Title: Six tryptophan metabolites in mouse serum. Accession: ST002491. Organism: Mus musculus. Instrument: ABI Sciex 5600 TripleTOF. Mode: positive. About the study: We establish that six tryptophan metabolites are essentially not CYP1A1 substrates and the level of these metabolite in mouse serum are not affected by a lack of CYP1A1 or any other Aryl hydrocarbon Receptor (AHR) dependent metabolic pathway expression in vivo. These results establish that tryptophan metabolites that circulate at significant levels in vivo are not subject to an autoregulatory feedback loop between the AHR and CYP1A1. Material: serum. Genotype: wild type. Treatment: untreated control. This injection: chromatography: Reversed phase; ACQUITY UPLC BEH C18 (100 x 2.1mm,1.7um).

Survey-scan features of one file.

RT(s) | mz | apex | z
1121 | 924.5634 | 9.0e2 | -
1121 | 733.5471 | 8.9e2 | -
1121 | 623.4044 | 7.3e2 | -
1121 | 445.2853 | 5.8e2 | -
1121 | 844.5964 | 5.6e2 | -
1121 | 707.4518 | 5.5e2 | -
1121 | 182.9601 | 5.0e2 | -
1124 | 431.7450 | 2.3e3 | -
1124 | 770.5907 | 1.9e3 | 1
1124 | 751.5597 | 1.4e3 | 1
1124 | 810.5212 | 1.1e3 | 2
1124 | 834.5233 | 1.1e3 | -
1124 | 865.5561 | 1.0e3 | -
1124 | 415.7729 | 8.5e2 | -
1124 | 184.0724 | 8.1e2 | -
1124 | 353.1533 | 5.6e2 | -
1126 | 801.5725 | 3.6e3 | -
1126 | 356.2915 | 2.4e3 | -
1126 | 821.5778 | 2.2e3 | -
1126 | 385.1641 | 1.7e3 | -
1126 | 420.7473 | 1.6e3 | -
1126 | 392.2243 | 8.0e2 | -
1126 | 387.1620 | 7.9e2 | -
1126 | 797.5099 | 7.6e2 | -
1126 | 863.5358 | 7.2e2 | -
1126 | 803.0455 | 7.1e2 | -
1126 | 910.5839 | 6.4e2 | -
1126 | 363.1804 | 6.2e2 | -
1126 | 108.0803 | 5.4e2 | -
1129 | 802.5693 | 3.5e3 | -
1129 | 487.2920 | 2.1e3 | -
1129 | 746.5656 | 1.7e3 | -
1129 | 796.5255 | 1.5e3 | -
1129 | 799.5223 | 8.1e2 | -
1129 | 824.0341 | 7.3e2 | -
1131 | 763.5847 | 2.6e3 | -
1131 | 845.5141 | 1.4e3 | -
1131 | 826.5373 | 1.3e3 | -
1131 | 755.5289 | 1.2e3 | -
1131 | 806.0489 | 1.2e3 | -
1131 | 827.5300 | 1.0e3 | -
1131 | 887.5157 | 1.0e3 | -
1131 | 476.3061 | 7.0e2 | -
1131 | 408.7508 | 5.7e2 | -
1133 | 773.5786 | 3.4e3 | -
1133 | 826.5802 | 2.8e3 | -
1133 | 782.0589 | 1.3e3 | -
1133 | 421.2523 | 1.2e3 | -
1133 | 403.7790 | 1.2e3 | -
1133 | 908.4925 | 8.9e2 | -
1133 | 818.0447 | 8.6e2 | -
1136 | 265.2504 | 3.2e3 | -
1136 | 799.5496 | 1.9e3 | -
1136 | 836.5401 | 1.3e3 | -
1136 | 865.5199 | 1.1e3 | -
1136 | 835.0227 | 1.0e3 | -
1136 | 465.7677 | 9.8e2 | -
1136 | 429.7902 | 8.2e2 | -
1136 | 397.1785 | 7.0e2 | -
1136 | 795.0593 | 6.6e2 | -
1138 | 504.3232 | 1.9e3 | -
1138 | 844.5159 | 1.8e3 | -
1138 | 509.2743 | 1.8e3 | -
1138 | 802.0322 | 1.4e3 | -
1138 | 862.4989 | 1.2e3 | -
1138 | 356.7925 | 1.2e3 | -
1138 | 811.5280 | 1.1e3 | -
1138 | 700.4434 | 8.7e2 | -
1138 | 601.4011 | 8.5e2 | -
1138 | 430.7432 | 8.1e2 | -
1138 | 430.2454 | 6.3e2 | -
1138 | 474.7560 | 5.1e2 | -
1138 | 867.5317 | 5.1e2 | -
1140 | 824.5578 | 3.0e3 | 1
1140 | 732.5437 | 2.3e3 | -
1140 | 798.4835 | 2.1e3 | 1
1140 | 803.5594 | 1.9e3 | -
1140 | 854.5416 | 1.9e3 | -
1140 | 929.5411 | 1.8e3 | -
1140 | 886.5040 | 1.3e3 | -
1140 | 412.2665 | 1.3e3 | -
1140 | 685.4322 | 1.2e3 | -
1140 | 400.2686 | 1.2e3 | -
1140 | 862.5456 | 1.2e3 | -
1140 | 676.4448 | 1.1e3 | -
1140 | 780.0699 | 9.0e2 | -
1140 | 800.5272 | 8.8e2 | -
1140 | 580.3549 | 8.5e2 | -
1140 | 860.5514 | 8.4e2 | -
1140 | 420.2497 | 8.1e2 | -
1143 | 774.5593 | 2.9e3 | -
1143 | 766.5385 | 2.4e3 | -
1143 | 802.5460 | 2.2e3 | -
1143 | 804.0037 | 1.9e3 | -
1143 | 414.7678 | 1.9e3 | 2
1143 | 410.7588 | 1.4e3 | 2
1143 | 834.5251 | 1.2e3 | -
1143 | 403.7741 | 1.2e3 | -
1143 | 779.5281 | 1.1e3 | -
1143 | 391.7757 | 1.0e3 | -
1143 | 420.7537 | 9.8e2 | -
1143 | 445.7657 | 9.6e2 | -
1143 | 842.5797 | 9.5e2 | -
1143 | 839.5400 | 9.3e2 | -
1143 | 826.0384 | 9.2e2 | -
1143 | 402.7695 | 8.6e2 | -
1143 | 488.2957 | 8.4e2 | -
1143 | 918.5238 | 8.1e2 | -
1143 | 387.1582 | 7.2e2 | -
1145 | 398.7575 | 2.1e3 | 2
1145 | 706.5345 | 2.0e3 | 1
1145 | 815.5370 | 1.9e3 | -
1145 | 601.5098 | 1.4e3 | -
1145 | 783.0585 | 1.4e3 | -
1145 | 915.5682 | 1.3e3 | -
1145 | 880.4628 | 1.2e3 | -
1145 | 793.5850 | 1.1e3 | -
1145 | 269.2441 | 1.1e3 | -
1145 | 472.7575 | 9.2e2 | -
1145 | 390.7709 | 9.0e2 | -
1145 | 430.7473 | 8.8e2 | -
1145 | 861.5305 | 8.1e2 | -
1145 | 811.5182 | 8.0e2 | -
1145 | 408.7453 | 7.6e2 | -
1145 | 437.7838 | 6.7e2 | -
1145 | 397.7524 | 6.4e2 | -
1148 | 732.4717 | 3.6e3 | -
1148 | 411.7664 | 2.4e3 | 1
1148 | 226.1793 | 2.4e3 | -
1148 | 399.7659 | 1.9e3 | -
1148 | 228.1942 | 1.6e3 | -
1148 | 432.2456 | 1.4e3 | -
1148 | 407.7445 | 1.2e3 | -
1148 | 391.2776 | 1.0e3 | -
1148 | 882.4894 | 1.0e3 | -
1148 | 938.5421 | 8.6e2 | -
1148 | 501.3715 | 8.0e2 | -
1148 | 522.3458 | 6.4e2 | -
1150 | 725.5471 | 2.7e3 | 1
1150 | 754.4502 | 1.0e3 | -
1150 | 555.2890 | 9.1e2 | -
1150 | 339.1774 | 8.9e2 | -
1150 | 400.7627 | 8.0e2 | -
1150 | 367.3326 | 6.2e2 | -
1150 | 439.3375 | 5.3e2 | -
1152 | 928.4623 | 1.1e3 | -
1152 | 605.3003 | 1.0e3 | -
1152 | 623.3081 | 9.4e2 | -
1152 | 250.1761 | 4.8e2 | -
1152 | 403.3515 | 4.3e2 | -
1155 | 532.3491 | 8.2e2 | -
1157 | 568.3355 | 4.3e2 | -
1157 | 521.3383 | 3.3e2 | -
1157 | 69.9933 | 2.5e2 | -
1162 | 184.8836 | 2.8e2 | -
1162 | 197.9152 | 2.2e2 | -
1162 | 87.9357 | 1.5e2 | -
1164 | 225.9103 | 2.7e2 | -
1164 | 241.1054 | 1.7e2 | -
1164 | 393.2935 | 1.3e2 | -
1169 | 341.8080 | 5.8e2 | -
1169 | 274.8554 | 5.8e2 | -
1169 | 313.8105 | 3.5e2 | -
1169 | 55.0095 | 2.5e2 | -
1169 | 254.9120 | 2.2e2 | -
1169 | 135.9257 | 2.0e2 | -
1171 | 131.9289 | 3.5e3 | 1
1171 | 213.8875 | 1.1e3 | 1
1171 | 172.9552 | 8.1e2 | -
1171 | 239.8878 | 7.5e2 | -
1171 | 270.8844 | 5.0e2 | -
1171 | 284.8315 | 4.6e2 | -
1171 | 212.8796 | 3.5e2 | -
1171 | 174.9529 | 3.5e2 | -
1171 | 348.7795 | 3.2e2 | -
1171 | 312.8242 | 2.7e2 | -
1171 | 330.8123 | 2.5e2 | -
1171 | 240.8862 | 1.8e2 | -
1171 | 117.9573 | 1.2e2 | -
1174 | 358.8079 | 6.9e2 | -
1174 | 359.8116 | 6.1e2 | -
1174 | 346.7845 | 5.8e2 | -
1174 | 387.8102 | 5.1e2 | -
1174 | 556.6919 | 4.9e2 | -
1174 | 282.9072 | 4.8e2 | -
1174 | 172.9758 | 4.3e2 | -
1174 | 421.7851 | 3.6e2 | -
1174 | 349.7847 | 2.7e2 | -
1174 | 391.7842 | 2.5e2 | -
1174 | 356.8110 | 2.3e2 | -
1174 | 362.7979 | 1.9e2 | -
1174 | 61.0071 | 1.3e2 | -
1176 | 109.9430 | 1.3e3 | -
1176 | 126.9656 | 7.8e2 | -
1176 | 89.5063 | 7.4e2 | -
1176 | 83.4971 | 4.4e2 | -
1176 | 434.7085 | 3.3e2 | -
1176 | 292.8644 | 2.5e2 | -
1178 | 68.9935 | 4.1e3 | -
1178 | 81.9370 | 3.0e3 | 1
